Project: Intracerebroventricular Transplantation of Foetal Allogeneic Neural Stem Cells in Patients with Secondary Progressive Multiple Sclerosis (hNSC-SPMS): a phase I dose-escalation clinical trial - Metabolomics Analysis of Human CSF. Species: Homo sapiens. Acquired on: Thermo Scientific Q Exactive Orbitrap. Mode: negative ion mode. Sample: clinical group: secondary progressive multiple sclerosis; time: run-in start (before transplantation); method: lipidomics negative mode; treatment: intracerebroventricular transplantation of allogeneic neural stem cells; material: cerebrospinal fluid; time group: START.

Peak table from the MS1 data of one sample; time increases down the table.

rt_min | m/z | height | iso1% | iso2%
2.50 | 226.1437 | 4.1e4 | - | -
2.50 | 141.0657 | 3.6e4 | - | -
2.51 | 615.0739 | 5.3e4 | - | -
2.51 | 207.1138 | 3.7e4 | - | -
2.52 | 140.0706 | 9.9e4 | - | -
2.53 | 271.0130 | 9.4e4 | - | -
2.53 | 243.0355 | 9.3e4 | - | -
2.53 | 307.0350 | 7.0e4 | - | -
2.53 | 358.9933 | 6.4e4 | - | -
2.55 | 450.0614 | 1.1e5 | - | -
2.55 | 525.1121 | 1.1e5 | - | -
2.55 | 849.2201 | 9.3e4 | - | -
2.55 | 303.0030 | 8.9e4 | - | -
2.55 | 225.7572 | 5.7e4 | - | -
2.58 | 143.0450 | 9.1e4 | - | -
2.58 | 261.0418 | 9.1e4 | - | -
2.59 | 243.0600 | 1.1e5 | - | -
2.59 | 500.0726 | 9.1e4 | - | -
2.59 | 451.0238 | 7.0e4 | - | -
2.60 | 735.0960 | 1.0e5 | - | -
2.60 | 508.0306 | 8.0e4 | - | -
2.62 | 193.0349 | 6.4e4 | - | -
2.64 | 161.0446 | 3.7e4 | - | -
2.65 | 390.3128 | 1.0e5 | - | -
2.65 | 224.3777 | 9.9e4 | - | -
2.65 | 297.5818 | 8.6e4 | - | -
2.66 | 224.6709 | 6.1e4 | - | -
2.66 | 165.2615 | 5.9e4 | - | -
2.67 | 1001.2173 | 1.1e5 | - | -
2.67 | 585.0994 | 1.1e5 | - | -
2.67 | 660.0279 | 7.9e4 | - | -
2.68 | 580.0695 | 8.4e4 | - | -
2.68 | 213.1493 | 7.5e4 | - | -
2.68 | 822.1655 | 6.6e4 | - | -
2.68 | 312.4978 | 6.4e4 | - | -
2.70 | 595.1564 | 1.1e5 | - | -
2.70 | 659.0262 | 1.1e5 | - | -
2.70 | 333.1384 | 9.2e4 | - | -
2.70 | 306.9612 | 7.8e4 | - | -
2.70 | 985.2049 | 6.7e4 | - | -
2.70 | 397.3324 | 5.7e4 | - | -
2.72 | 575.1064 | 9.0e4 | - | -
2.72 | 243.0356 | 6.8e4 | - | -
2.72 | 223.1448 | 6.1e4 | - | -
2.72 | 181.0974 | 6.5e4 | - | -
2.72 | 157.0860 | 4.5e4 | - | -
2.74 | 179.9057 | 1.1e5 | - | -
2.74 | 421.0484 | 9.6e4 | - | -
2.74 | 433.0284 | 8.6e4 | - | -
2.74 | 173.0243 | 8.3e4 | - | -
2.76 | 154.0862 | 1.0e5 | - | -
2.76 | 167.0816 | 8.5e4 | - | -
2.78 | 449.0803 | 1.1e5 | - | -
2.78 | 375.2750 | 7.6e4 | - | -
2.78 | 159.9746 | 7.2e4 | - | -
2.78 | 217.0388 | 5.0e4 | - | -
2.78 | 157.0972 | 4.5e4 | - | -
2.79 | 1062.1859 | 1.1e5 | - | -
2.79 | 743.1103 | 8.3e4 | - | -
2.80 | 311.2957 | 9.8e4 | - | -
2.80 | 749.1449 | 6.2e4 | - | -
2.82 | 316.0580 | 7.7e4 | - | -
2.84 | 179.0556 | 9.9e4 | - | -
2.84 | 202.9869 | 5.5e4 | - | -
2.84 | 530.1368 | 1.0e5 | - | -
2.86 | 365.2669 | 6.8e4 | - | -
2.87 | 340.0000 | 8.2e4 | - | -
2.87 | 208.9757 | 8.1e4 | - | -
2.87 | 183.1130 | 6.3e4 | - | -
2.88 | 565.1643 | 1.1e5 | - | -
2.88 | 407.2652 | 9.9e4 | - | -
2.88 | 579.1802 | 9.8e4 | - | -
2.88 | 226.9867 | 9.0e4 | - | -
2.88 | 247.0440 | 5.9e4 | - | -
2.90 | 491.9987 | 1.1e5 | - | -
2.91 | 143.0450 | 5.8e4 | - | -
2.93 | 1116.2110 | 9.0e4 | - | -
2.93 | 137.0264 | 4.2e4 | - | -
2.94 | 181.0976 | 6.0e4 | - | -
2.95 | 1207.2539 | 5.7e4 | - | -
2.95 | 242.0606 | 5.3e4 | - | -
2.96 | 383.3163 | 5.1e4 | - | -
2.97 | 613.0761 | 1.1e5 | - | -
2.97 | 687.1145 | 1.0e5 | 52 | -
2.97 | 822.1666 | 8.1e4 | - | -
2.97 | 211.0635 | 5.8e4 | - | -
2.98 | 534.1569 | 9.7e4 | - | -
2.98 | 351.2517 | 5.6e4 | - | -
2.98 | 163.0868 | 4.0e4 | - | -
2.99 | 831.0830 | 7.2e4 | - | -
2.99 | 339.3267 | 6.5e4 | - | -
2.99 | 885.1131 | 6.0e4 | - | -
2.99 | 243.0534 | 5.2e4 | - | -
2.99 | 714.0570 | 4.3e4 | - | -
2.99 | 711.1659 | 2.8e4 | - | -
3.00 | 371.0511 | 3.5e4 | - | -
3.00 | 169.0972 | 3.0e4 | - | -
3.01 | 571.1114 | 8.4e4 | - | -
3.01 | 598.0798 | 5.7e4 | - | -
3.01 | 572.1115 | 5.2e4 | - | -
3.01 | 573.1092 | 5.1e4 | - | -
3.01 | 274.9719 | 1.1e5 | - | -
3.01 | 1148.2763 | 1.0e5 | 100 | 65
3.01 | 232.9244 | 9.4e4 | - | -
3.01 | 771.1161 | 8.3e4 | - | -
3.01 | 772.1165 | 7.2e4 | - | -
3.01 | 305.9638 | 7.2e4 | - | -
3.01 | 433.0114 | 5.0e4 | - | -
3.03 | 453.0370 | 1.0e5 | - | -
3.03 | 210.0661 | 1.0e5 | - | -
3.03 | 710.1656 | 9.1e4 | - | -
3.03 | 415.0925 | 9.1e4 | - | -
3.03 | 567.0882 | 7.4e4 | - | -
3.03 | 1147.2761 | 7.0e4 | - | -
3.03 | 540.0942 | 6.8e4 | - | -
3.03 | 699.1485 | 6.2e4 | - | -
3.03 | 773.1147 | 6.2e4 | - | -
3.03 | 306.9612 | 5.8e4 | - | -
3.03 | 825.1134 | 5.4e4 | - | -
3.03 | 693.1235 | 4.2e4 | - | -
3.03 | 563.1306 | 3.8e4 | - | -
3.03 | 1206.2622 | 3.7e4 | - | -
3.03 | 375.0246 | 3.5e4 | - | -
3.03 | 479.0725 | 9.5e4 | - | -
3.03 | 389.0581 | 9.4e4 | - | -
3.03 | 519.8319 | 8.6e4 | - | -
3.03 | 703.1436 | 6.2e4 | - | -
3.03 | 163.0607 | 5.8e4 | - | -
3.03 | 725.1252 | 5.8e4 | 53 | -
3.03 | 1355.2798 | 5.6e4 | - | -
3.03 | 152.0049 | 5.3e4 | - | -
3.03 | 1267.2283 | 4.9e4 | 82 | -
3.03 | 505.1062 | 4.8e4 | - | -
3.03 | 1359.2745 | 3.8e4 | - | -
3.03 | 159.9747 | 3.4e4 | - | -
3.03 | 271.0129 | 3.1e4 | - | -
3.05 | 299.0507 | 8.5e4 | - | -
3.05 | 390.3128 | 7.9e4 | - | -
3.05 | 1357.2747 | 7.3e4 | - | -
3.05 | 519.8512 | 6.6e4 | - | -
3.05 | 222.6831 | 6.3e4 | - | -
3.05 | 641.0144 | 6.0e4 | 59 | -
3.05 | 179.0193 | 2.8e4 | - | -
3.06 | 1343.2068 | 9.8e4 | 106 | 108
3.06 | 717.1046 | 9.1e4 | - | -
3.06 | 718.1060 | 8.6e4 | 51 | -
3.06 | 756.1339 | 7.9e4 | - | -
3.06 | 1209.2449 | 6.5e4 | - | -
3.06 | 757.1318 | 6.4e4 | - | -
3.06 | 223.1449 | 6.0e4 | - | -
3.06 | 832.0836 | 5.9e4 | - | -
3.06 | 492.9963 | 5.8e4 | - | -
3.06 | 833.0820 | 5.4e4 | - | -
3.06 | 508.0495 | 5.0e4 | - | -
3.06 | 739.0905 | 4.5e4 | - | -
3.06 | 297.2800 | 4.5e4 | - | -
3.06 | 155.0815 | 3.1e4 | - | -
3.07 | 615.1612 | 2.4e4 | - | -
3.09 | 359.0114 | 5.1e4 | - | -
3.09 | 223.1201 | 2.5e4 | - | -
3.10 | 411.3482 | 4.5e4 | - | -
3.10 | 449.0982 | 2.5e4 | - | -
3.10 | 729.0873 | 2.4e4 | - | -
3.10 | 897.1891 | 2.6e4 | - | -
3.10 | 870.1685 | 2.1e4 | - | -
3.10 | 353.3429 | 1.8e4 | - | -
3.11 | 730.0888 | 2.7e4 | - | -
3.11 | 728.1088 | 2.5e4 | - | -
3.12 | 716.1271 | 5.2e4 | 51 | -
3.12 | 686.1500 | 3.3e4 | - | -
3.12 | 705.0976 | 1.9e4 | - | -
3.13 | 721.1274 | 8.4e4 | 67 | 107
3.13 | 715.1266 | 6.2e4 | - | -
3.13 | 222.6834 | 2.5e4 | - | -
3.13 | 769.1838 | 2.2e4 | - | -
3.13 | 185.0925 | 1.5e4 | - | -
3.14 | 749.1385 | 6.1e4 | - | -
3.14 | 750.1445 | 5.6e4 | 52 | -
3.14 | 387.0614 | 5.6e4 | - | -
3.14 | 327.0943 | 4.0e4 | - | -
3.14 | 222.6776 | 3.8e4 | - | -
3.14 | 685.1479 | 3.8e4 | - | -
3.14 | 871.1658 | 3.2e4 | - | -
3.14 | 835.1332 | 3.0e4 | - | -
3.14 | 688.1465 | 2.8e4 | - | -
3.14 | 869.1665 | 2.7e4 | - | -
3.14 | 689.1129 | 1.8e4 | - | -
3.14 | 816.5762 | 1.8e4 | - | -
3.14 | 816.1811 | 1.5e4 | - | -
3.14 | 161.0711 | 1.5e4 | - | -
3.14 | 669.1753 | 6.2e4 | 56 | -
3.14 | 833.1915 | 6.1e4 | 59 | 50
3.14 | 463.0601 | 5.3e4 | - | -
3.14 | 953.1232 | 4.4e4 | - | -
3.14 | 657.1597 | 4.3e4 | - | -
3.14 | 817.2133 | 2.9e4 | - | -
3.14 | 896.1888 | 2.7e4 | - | -
3.14 | 818.2137 | 2.7e4 | - | -
3.14 | 727.1088 | 2.5e4 | - | -
3.14 | 284.1620 | 2.1e4 | - | -
3.15 | 661.1260 | 3.6e4 | - | -
3.15 | 663.1234 | 2.6e4 | - | -
3.15 | 227.0288 | 2.0e4 | - | -
3.15 | 194.0929 | 1.4e4 | - | -
3.16 | 915.5997 | 2.6e4 | - | -
3.16 | 206.0931 | 1.3e4 | - | -
3.17 | 884.1138 | 7.2e4 | - | -
3.17 | 389.2915 | 3.1e4 | - | -
3.17 | 139.0866 | 3.0e4 | - | -
3.17 | 646.1314 | 2.7e4 | - | -
3.17 | 955.1228 | 2.5e4 | - | -
3.17 | 887.1125 | 2.4e4 | - | -
3.17 | 130.0399 | 1.8e4 | - | -
3.17 | 168.0657 | 1.8e4 | - | -
3.17 | 982.1005 | 1.8e4 | - | -
3.17 | 923.1332 | 2.7e4 | - | -
3.18 | 761.1504 | 6.5e4 | 76 | 55
3.18 | 425.3639 | 6.0e4 | 32 | -
3.18 | 922.1337 | 2.6e4 | - | -
3.19 | 208.1087 | 1.9e4 | - | -
3.19 | 196.0974 | 1.2e4 | - | -
3.19 | 639.1287 | 3.4e4 | - | -
3.19 | 954.1237 | 2.9e4 | - | -
3.19 | 257.1509 | 1.6e4 | - | -
3.20 | 654.0878 | 1.0e5 | 66 | -
3.20 | 521.1014 | 8.9e4 | 29 | -
3.20 | 640.1281 | 2.4e4 | - | -
3.20 | 156.9801 | 1.4e4 | - | -
3.21 | 609.1538 | 1.5e4 | - | -
3.22 | 669.1419 | 2.9e4 | - | -
3.22 | 224.1288 | 2.1e4 | - | -
3.22 | 981.1001 | 1.7e4 | - | -
3.22 | 838.1617 | 1.5e4 | - | -
3.23 | 325.3113 | 3.3e4 | - | -
3.23 | 219.1136 | 1.6e4 | - | -
3.23 | 127.0864 | 1.2e4 | - | -
3.24 | 877.2163 | 8.7e4 | - | -
3.24 | 878.2166 | 7.9e4 | 76 | 55
3.24 | 894.2056 | 6.7e4 | 71 | 50
3.24 | 867.1876 | 5.5e4 | 68 | 91
3.24 | 827.1741 | 5.2e4 | 75 | 74
3.24 | 656.0893 | 3.3e4 | - | -
3.24 | 270.1464 | 1.7e4 | - | -
3.24 | 956.1547 | 9.6e4 | 79 | 92
3.24 | 783.1130 | 6.0e4 | 43 | -
3.24 | 269.1511 | 5.6e4 | - | -
3.24 | 439.3794 | 3.4e4 | - | -
3.24 | 875.1449 | 3.2e4 | 88 | 69
3.24 | 221.1293 | 2.9e4 | - | -
3.24 | 176.0822 | 2.7e4 | - | -
3.24 | 166.0978 | 1.8e4 | - | -
3.24 | 188.0824 | 1.5e4 | - | -
3.24 | 259.1219 | 1.4e4 | - | -
3.25 | 929.1336 | 5.6e4 | 83 | 87
3.25 | 713.0527 | 4.7e4 | 60 | 77
3.25 | 207.1135 | 3.0e4 | - | -
3.25 | 286.1665 | 2.7e4 | - | -
3.25 | 977.1897 | 2.1e4 | - | -
3.25 | 164.0709 | 1.5e4 | - | -
3.26 | 248.1406 | 2.7e4 | - | -
3.26 | 222.6782 | 2.5e4 | - | -
3.26 | 579.1612 | 2.2e4 | - | -
3.26 | 177.1026 | 1.8e4 | - | -
3.26 | 580.1617 | 1.5e4 | - | -
3.26 | 939.1626 | 1.3e4 | - | -
3.27 | 154.0499 | 1.5e4 | - | -
3.27 | 125.0708 | 1.3e4 | - | -
3.27 | 236.1403 | 2.8e4 | - | -
3.27 | 241.1194 | 1.6e4 | - | -
3.27 | 226.1081 | 1.3e4 | - | -
3.27 | 207.0874 | 1.1e4 | - | -
3.28 | 288.1820 | 1.6e4 | - | -
3.28 | 194.1181 | 1.3e4 | - | -
3.28 | 196.0975 | 1.3e4 | - | -
3.29 | 343.0375 | 6.0e4 | - | -
3.29 | 192.1138 | 2.0e4 | - | -
3.29 | 224.9739 | 1.5e4 | - | -
3.29 | 329.0219 | 4.9e4 | - | -
3.29 | 269.0133 | 4.3e4 | - | -
3.29 | 237.9923 | 2.4e4 | - | -
3.29 | 453.3952 | 2.1e4 | - | -
3.29 | 479.3744 | 1.9e4 | - | -
3.29 | 364.9886 | 1.8e4 | - | -
3.29 | 265.1561 | 1.4e4 | - | -
3.29 | 242.1397 | 1.2e4 | - | -
3.29 | 173.0813 | 1.1e4 | - | -
3.30 | 283.0290 | 4.9e4 | - | -
3.30 | 254.9976 | 2.6e4 | - | -
3.30 | 202.1079 | 1.1e4 | - | -
3.30 | 212.9476 | 1.1e4 | - | -
3.31 | 339.3270 | 7.6e4 | 27 | -
3.31 | 767.2064 | 3.4e4 | 72 | 44
3.31 | 344.0389 | 2.2e4 | - | -
3.31 | 200.1733 | 1.2e4 | - | -
3.32 | 193.0978 | 2.4e4 | - | -
3.32 | 615.1611 | 2.0e4 | - | -
3.32 | 330.0234 | 1.7e4 | - | -
3.32 | 253.1559 | 1.3e4 | - | -
3.32 | 290.9640 | 9.3e3 | - | -
3.33 | 761.5842 | 3.7e4 | 62 | -
3.33 | 747.5672 | 1.9e4 | - | -
3.33 | 675.1277 | 1.8e4 | - | -
3.33 | 451.0410 | 1.8e4 | - | -
3.33 | 564.1310 | 1.7e4 | - | -
3.33 | 237.1244 | 1.4e4 | - | -
3.33 | 205.0978 | 1.3e4 | - | -
3.33 | 449.0984 | 1.3e4 | - | -
3.33 | 299.0065 | 1.2e4 | - | -
3.33 | 222.9767 | 8.1e4 | - | -
3.33 | 653.1437 | 3.8e4 | 63 | -
3.33 | 255.1351 | 2.8e4 | - | -
3.33 | 272.1507 | 1.8e4 | - | -
3.33 | 345.0346 | 1.8e4 | - | -
3.33 | 210.1245 | 1.6e4 | - | -
3.33 | 198.1243 | 1.5e4 | - | -
3.33 | 200.1287 | 1.3e4 | - | -
3.33 | 182.0928 | 1.2e4 | - | -
3.33 | 323.2209 | 1.1e4 | - | -
3.34 | 226.1445 | 3.2e4 | - | -
3.34 | 337.2365 | 2.0e4 | - | -
3.34 | 250.1562 | 1.8e4 | - | -
3.34 | 318.9948 | 1.4e4 | - | -
3.34 | 235.1451 | 1.2e4 | - | -
3.34 | 183.1020 | 1.1e4 | - | -
3.34 | 142.0863 | 1.0e4 | - | -
3.34 | 280.1670 | 9.6e3 | - | -
3.35 | 896.1918 | 4.0e4 | - | -
3.35 | 315.0063 | 3.6e4 | 32 | -
3.35 | 790.5625 | 1.8e4 | - | -
3.35 | 350.9732 | 1.1e4 | - | -
3.35 | 139.0502 | 1.0e4 | - | -
3.35 | 154.0864 | 7.5e4 | - | -
3.35 | 353.3429 | 4.5e4 | - | -
3.35 | 164.0821 | 3.7e4 | - | -
3.35 | 344.9993 | 2.9e4 | - | -
3.35 | 563.4687 | 2.0e4 | - | -
3.35 | 174.9913 | 1.9e4 | - | -
3.35 | 242.1398 | 1.2e4 | - | -
3.35 | 327.1929 | 1.1e4 | - | -
3.35 | 246.1249 | 1.0e4 | - | -
3.35 | 203.9904 | 9.2e3 | - | -
3.36 | 189.0068 | 5.0e4 | - | -
3.36 | 897.1909 | 3.8e4 | 89 | 45
3.36 | 840.5767 | 2.3e4 | - | -
3.36 | 237.0288 | 2.3e4 | - | -
3.36 | 279.1718 | 2.1e4 | - | -
3.36 | 304.9793 | 1.5e4 | - | -
3.36 | 208.9606 | 1.5e4 | - | -
3.36 | 669.1423 | 1.3e4 | - | -
3.36 | 196.1087 | 1.2e4 | - | -
3.36 | 189.1027 | 1.2e4 | - | -
3.36 | 226.1082 | 1.2e4 | - | -
3.36 | 173.9942 | 1.2e4 | - | -
3.36 | 267.1354 | 1.2e4 | - | -
3.36 | 132.0443 | 1.0e4 | - | -
3.37 | 815.1808 | 3.1e4 | - | -
3.37 | 816.1808 | 2.7e4 | 64 | -
3.37 | 203.0592 | 1.3e4 | - | -
3.38 | 833.1910 | 7.1e4 | 69 | 55
3.38 | 869.1669 | 6.6e4 | 70 | 79
3.38 | 159.0141 | 3.3e4 | - | -
3.38 | 241.1559 | 1.6e4 | - | -
3.38 | 171.0142 | 1.2e4 | - | -
3.38 | 158.9775 | 1.1e4 | - | -
3.38 | 205.1593 | 7.9e3 | - | -
3.38 | 816.5769 | 2.7e4 | 55 | -
3.38 | 649.5535 | 2.0e4 | - | -
3.38 | 213.1241 | 1.3e4 | - | -
3.38 | 284.1703 | 1.2e4 | - | -
3.38 | 205.1090 | 8.9e3 | - | -
3.39 | 188.9712 | 3.6e4 | - | -
3.39 | 460.0771 | 1.1e4 | - | -
3.39 | 182.1180 | 8.6e3 | - | -
3.39 | 162.0188 | 8.3e3 | - | -
3.40 | 842.5922 | 1.0e4 | - | -
3.40 | 300.9904 | 1.6e4 | - | -
3.40 | 535.0992 | 1.1e4 | - | -
3.40 | 284.9910 | 8.9e3 | - | -
3.41 | 187.0456 | 2.3e4 | - | -
3.41 | 331.0194 | 1.7e4 | - | -
3.41 | 579.3578 | 1.5e4 | - | -
3.41 | 215.0927 | 1.0e4 | - | -
3.42 | 367.3585 | 7.0e4 | 26 | -
3.42 | 533.3525 | 4.1e4 | 42 | -
3.42 | 501.0880 | 1.6e4 | - | -
3.42 | 646.1319 | 1.3e4 | - | -
3.42 | 581.1411 | 1.3e4 | - | -
3.42 | 220.9957 | 1.3e4 | - | -
3.42 | 188.0096 | 3.7e4 | - | -
3.42 | 330.9838 | 2.0e4 | - | -
3.42 | 524.1127 | 2.0e4 | - | -
3.42 | 202.0982 | 1.4e4 | - | -
3.42 | 649.1073 | 1.3e4 | - | -
3.42 | 225.1858 | 9.6e3 | - | -
3.42 | 235.1452 | 9.2e3 | - | -
3.42 | 178.0867 | 8.8e3 | - | -
3.42 | 286.2030 | 8.3e3 | - | -
3.43 | 818.5931 | 1.0e5 | 46 | 14
3.43 | 804.5776 | 3.9e4 | 57 | -
3.43 | 794.5484 | 2.0e4 | - | -
